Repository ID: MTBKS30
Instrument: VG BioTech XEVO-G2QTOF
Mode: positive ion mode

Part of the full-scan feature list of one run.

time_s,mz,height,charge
144,251.466,9.8e3,-
144,251.140,1.2e6,1
144,234.113,4.7e4,1
144,163.039,2.5e4,1
144,251.426,1.9e4,-
144,254.147,2.1e3,-
144,115.086,1.7e3,-
144,501.271,1.7e4,-
144,249.124,2.8e4,-
144,221.127,2.2e3,-
144,267.135,1.5e3,-
146,220.118,4.9e3,-
147,203.139,3.9e3,-
149,232.097,2.7e3,1
149,125.065,2.4e3,-
150,235.144,2.2e4,1
151,603.219,2.0e3,1
151,334.176,2.0e3,-
151,422.192,1.9e3,-
151,425.163,3.1e3,-
151,635.244,1.7e3,-
153,248.092,2.6e3,-
153,425.665,1.7e3,-
153,180.102,7.2e3,1
154,633.230,4.2e3,-
154,240.608,1.8e3,-
155,426.169,1.6e3,1
155,249.625,1.7e3,-
155,240.610,2.2e3,-
156,635.244,1.6e3,-
156,267.171,1.9e3,1
156,241.618,1.4e4,2
156,250.131,3.2e4,2
156,193.049,4.0e3,1
156,281.150,3.2e4,1
156,499.255,4.1e3,1
156,233.104,2.9e3,-
157,604.223,3.1e3,1
158,426.168,1.5e3,-
158,434.168,3.7e3,2
160,178.051,8.1e3,1
160,311.160,2.5e3,1
160,265.155,1.0e5,1
160,177.054,1.0e4,-
161,248.128,2.8e3,-
161,163.038,1.8e3,1
162,603.219,9.8e3,-
162,235.144,3.0e4,-
162,193.049,9.8e3,1
162,147.044,1.6e3,1
162,281.149,1.0e5,1
162,279.134,1.6e4,-
162,218.117,2.2e3,1
162,236.147,4.5e3,-
162,280.140,6.4e3,-
162,448.193,3.7e3,-
164,559.241,1.7e3,-
164,287.115,3.5e3,-
165,328.121,1.5e3,-
165,346.131,5.5e3,1
166,602.208,1.9e3,-
167,293.160,3.7e3,-
167,403.153,8.7e3,1
168,188.070,6.6e4,1
168,205.097,2.6e4,1
168,146.060,2.3e3,1
168,565.237,2.2e3,1
169,181.086,4.2e3,-
169,311.160,3.9e3,1
169,631.213,1.6e3,-
170,233.104,3.2e3,-
170,241.617,1.8e4,-
170,250.131,4.5e4,2
170,499.254,7.2e3,1
170,603.218,2.6e3,-
170,609.201,1.9e3,1
171,242.119,5.7e3,2
171,617.231,3.3e3,1
172,248.128,4.0e3,-
172,265.154,1.5e5,1
172,177.054,1.2e4,1
173,456.181,2.5e3,-
176,520.239,1.7e3,-
176,602.211,2.4e3,-
176,544.213,1.6e3,1
176,532.196,4.2e3,-
176,543.712,2.0e3,1
176,207.101,5.3e3,1
176,627.156,3.5e3,-
176,189.090,1.9e3,-
177,601.203,6.9e3,-
177,235.143,1.8e3,1
178,602.207,2.7e3,-
180,250.632,5.2e3,-
180,499.254,2.3e3,-
181,241.618,6.5e3,2
181,250.131,1.7e4,-
181,603.218,2.5e4,1
182,309.090,1.2e4,1
183,265.157,2.3e3,-
183,957.314,2.3e3,1
184,145.028,2.1e3,-
184,164.042,2.5e4,1
185,355.102,8.0e4,1
185,169.049,2.9e3,1
185,181.049,2.0e3,1
185,163.038,2.2e5,-
185,559.110,1.2e4,1
185,337.092,1.8e3,1
185,559.611,6.7e3,2
185,393.058,5.8e3,-
186,400.159,2.5e3,1
186,256.154,2.2e3,-
186,353.086,4.0e3,-
187,474.259,2.7e3,-
187,219.149,5.1e3,-
187,468.212,1.7e3,1
187,317.125,1.5e3,1
188,322.122,7.8e3,1
188,257.139,2.3e3,2
188,234.022,1.7e3,1
189,470.228,2.3e4,1
189,200.128,1.9e3,-
189,217.155,9.5e3,1
189,280.139,1.8e3,2
190,582.239,2.2e3,-
190,280.142,2.0e3,-
190,599.186,1.7e3,-
190,581.235,6.5e3,-
190,631.180,2.6e3,1
190,599.189,1.5e3,-
191,631.169,1.6e3,-
191,631.180,2.1e3,-
192,209.117,2.6e3,1
192,500.239,2.5e3,1
192,631.210,1.7e3,-
193,425.162,1.8e3,-
194,472.244,1.7e4,1
194,265.137,1.5e3,-
195,217.154,1.6e4,1
195,200.128,2.3e3,-
196,441.115,3.3e3,-
196,420.186,1.5e3,1
196,426.173,1.7e3,-
197,604.223,2.3e3,-
198,500.239,2.1e3,1
198,595.168,2.3e3,1
199,604.219,1.7e3,-
201,248.092,7.4e3,-
201,427.137,1.7e3,-
201,504.271,3.5e3,1
201,191.106,1.6e3,-
202,209.117,3.7e3,-
202,227.128,4.5e3,-
203,385.112,2.2e3,1
203,179.034,2.8e3,1
203,163.039,2.9e4,1
203,193.050,6.2e3,1
204,355.103,2.8e3,1
204,383.097,2.2e3,1
204,471.233,1.7e3,-
204,353.087,1.5e3,-
204,470.228,5.8e3,-
205,957.312,2.2e3,-
205,603.219,4.8e4,1
206,179.070,1.5e3,-
206,500.237,1.5e3,-
207,240.159,5.1e4,1
207,502.254,4.2e3,-
207,211.133,2.6e3,1
208,207.138,2.0e4,1
208,387.201,1.9e3,-
208,163.111,1.6e3,-
208,189.127,3.3e3,1
208,149.096,1.9e3,-
208,135.116,1.5e3,-
208,225.148,2.3e3,-
208,421.146,1.7e3,-
209,370.132,2.5e3,-
209,425.157,2.9e3,-
209,500.239,2.1e3,-
210,148.047,1.6e3,-
211,147.044,1.8e4,-
211,339.107,5.3e3,-
211,235.180,4.6e4,1
212,207.102,1.5e3,1
214,337.092,3.2e3,1
214,500.237,1.5e3,-
214,163.038,1.4e4,-
216,437.149,3.7e3,-
216,530.249,1.6e3,1
218,251.140,1.7e3,-
218,603.220,1.6e4,-
219,316.166,1.3e4,1
219,604.224,5.2e3,-
219,666.223,2.8e3,-
220,604.229,1.5e3,-
221,409.139,2.1e3,-
221,177.055,5.5e3,1
222,219.149,8.3e4,1
222,202.123,1.3e4,1
225,611.161,2.0e3,1
225,209.117,4.5e3,-
225,191.106,1.7e3,-
225,617.234,2.1e3,1
226,145.049,2.4e3,-
226,227.127,2.3e3,1
226,816.331,1.8e3,2
226,127.038,2.6e3,-
226,163.060,2.2e3,-
226,259.081,5.0e3,-
226,689.286,2.4e3,-
226,842.287,1.6e3,-
226,433.147,1.4e4,-
226,295.102,1.2e4,1
226,265.092,4.9e3,-
226,427.144,3.9e3,-
226,97.028,2.3e3,1
226,619.745,1.7e3,2
226,233.138,1.6e3,-
226,589.198,1.6e3,1
227,263.149,4.5e3,1
227,789.376,2.4e3,1
227,247.080,1.5e3,-
227,395.191,3.6e3,-
227,527.234,3.0e3,1
227,413.220,2.7e3,-
227,133.049,2.1e3,-
227,115.039,1.6e3,-
227,435.147,1.5e3,1
227,619.243,2.6e3,-
227,241.070,2.2e3,-
227,440.249,4.5e3,-
227,434.150,2.5e3,-
227,412.217,1.3e4,-
227,224.164,2.1e4,1
227,179.070,1.6e3,-
228,147.044,6.2e3,1
228,448.102,1.7e3,-
229,316.165,3.4e3,-
231,284.128,2.1e4,1
231,446.181,5.3e3,-
231,980.395,1.9e3,-
231,484.137,1.6e3,-
231,135.116,1.5e3,-
232,1093.381,4.1e3,-
232,1094.384,1.7e3,-
232,1042.392,3.8e3,1
233,630.200,2.4e3,1
233,648.210,1.6e5,1
233,1295.416,1.8e3,-
233,453.249,2.5e3,-
233,777.253,2.1e3,1
234,1123.391,5.0e3,1
234,514.147,2.3e3,-
234,624.282,1.5e3,-
235,611.159,1.6e3,1
235,1124.386,2.0e3,-
235,314.138,3.4e4,1
236,360.107,1.5e3,1
237,476.191,5.3e3,-
238,834.275,1.7e3,-
239,650.228,9.8e3,1
239,206.082,1.8e3,1
239,344.150,2.1e4,1
239,506.204,1.5e3,-
240,274.108,1.7e3,-
240,544.160,2.1e3,1
240,581.152,3.1e3,-
241,652.243,1.6e3,-
242,284.128,3.3e4,1
242,891.354,2.1e3,-
242,446.181,1.8e4,1
242,777.255,7.5e3,1
244,195.138,2.5e3,1
244,304.054,1.6e3,1
244,223.133,2.2e3,-
245,465.103,4.5e3,-
245,303.051,9.1e3,-
245,608.277,2.1e3,-
245,476.192,1.9e4,1
245,606.275,1.8e4,1
246,924.293,2.2e3,1
246,366.149,1.6e3,-
247,449.108,1.0e5,1
247,191.143,1.6e3,1
247,287.055,8.3e3,-
247,697.226,2.7e3,-
247,897.208,2.6e3,1
249,314.139,1.2e4,-
249,315.142,2.4e3,1
252,506.202,1.6e4,1
252,666.222,1.9e3,-
252,344.149,1.0e4,-
252,345.153,2.1e3,-
252,264.123,2.1e3,1
253,697.226,1.5e3,1
254,648.213,1.9e3,1
254,636.250,1.5e3,-
254,630.202,4.3e3,1
254,551.104,2.3e3,-
254,636.245,1.5e3,-
255,631.204,1.5e3,-
257,209.154,7.0e3,-
257,509.183,1.7e3,-
257,609.166,4.3e3,1
258,627.177,4.8e3,-
259,834.278,4.6e3,1
260,667.227,2.0e3,-
260,735.320,1.6e3,1
260,650.224,1.5e3,-
260,666.224,5.8e3,-
261,298.108,2.9e3,-
261,483.204,2.1e3,-
261,133.101,1.5e3,-
263,705.235,1.5e3,-
266,648.212,6.9e4,1
266,191.143,3.0e3,1
266,409.162,2.6e3,-
266,1018.412,2.5e3,1
266,650.215,8.7e3,1
266,209.154,5.8e3,-
269,678.240,1.7e3,-
269,834.276,6.6e3,1
269,433.113,1.1e4,1
270,630.201,4.2e4,1
270,664.207,1.7e3,-
270,687.223,2.6e3,1
270,650.217,9.3e3,-
271,792.323,2.5e3,-
271,648.212,6.9e4,1
271,416.264,2.1e3,1
271,409.162,5.6e3,-
271,636.248,6.5e3,1
271,191.143,1.4e4,1
271,594.309,2.9e3,1
271,651.219,2.2e3,1
271,133.101,8.0e3,-
272,1018.410,1.1e4,1
272,209.154,4.0e3,-
272,137.096,4.0e3,1
272,779.259,2.3e3,-
272,777.254,1.4e4,1
272,606.260,3.9e3,-
274,463.123,2.1e4,-
274,464.127,5.4e3,1
275,836.279,2.3e3,-
275,834.275,1.4e4,-
276,835.278,5.8e3,-
276,705.233,3.2e3,-
278,387.106,2.5e3,-
278,996.352,2.1e3,1
278,996.368,1.6e3,1
279,777.255,2.5e4,1
279,650.224,1.9e4,1
279,632.215,4.4e4,-
279,509.181,8.4e3,1
279,779.258,3.6e3,1
280,491.171,2.4e3,-
280,630.202,5.9e4,1
280,648.212,5.6e4,1
280,633.219,1.5e4,1
281,449.108,1.9e3,1
281,664.208,3.3e3,1
282,643.169,5.2e3,-
283,636.245,1.5e3,1
283,836.283,2.8e3,-
283,644.173,1.5e3,-
283,834.273,1.2e4,1
284,620.252,2.2e3,1
284,818.277,1.6e3,-
285,631.203,8.2e3,-
285,705.232,4.6e3,-
285,510.183,1.9e3,-
286,706.236,1.8e3,1
286,1342.197,1.7e3,-
287,1295.414,4.0e3,1
287,648.212,2.1e5,1
288,779.265,5.4e3,1
288,634.231,1.9e3,-
288,1296.439,1.7e3,-
288,777.254,1.3e4,1
288,836.287,1.7e3,-
288,662.246,1.9e3,-
288,761.259,8.8e3,1
289,834.274,1.8e4,1
289,651.220,1.6e3,-
290,836.279,3.0e3,-
290,690.221,1.5e4,-
290,565.210,4.1e3,1
290,692.224,1.8e3,-
290,691.224,5.5e3,-
291,818.279,2.8e3,-
291,509.180,7.0e3,1
291,819.283,1.6e3,-
292,1174.393,1.8e3,-
292,1295.410,2.0e3,-
293,648.210,1.7e5,1
293,1296.418,1.6e3,1
293,651.214,5.2e3,-
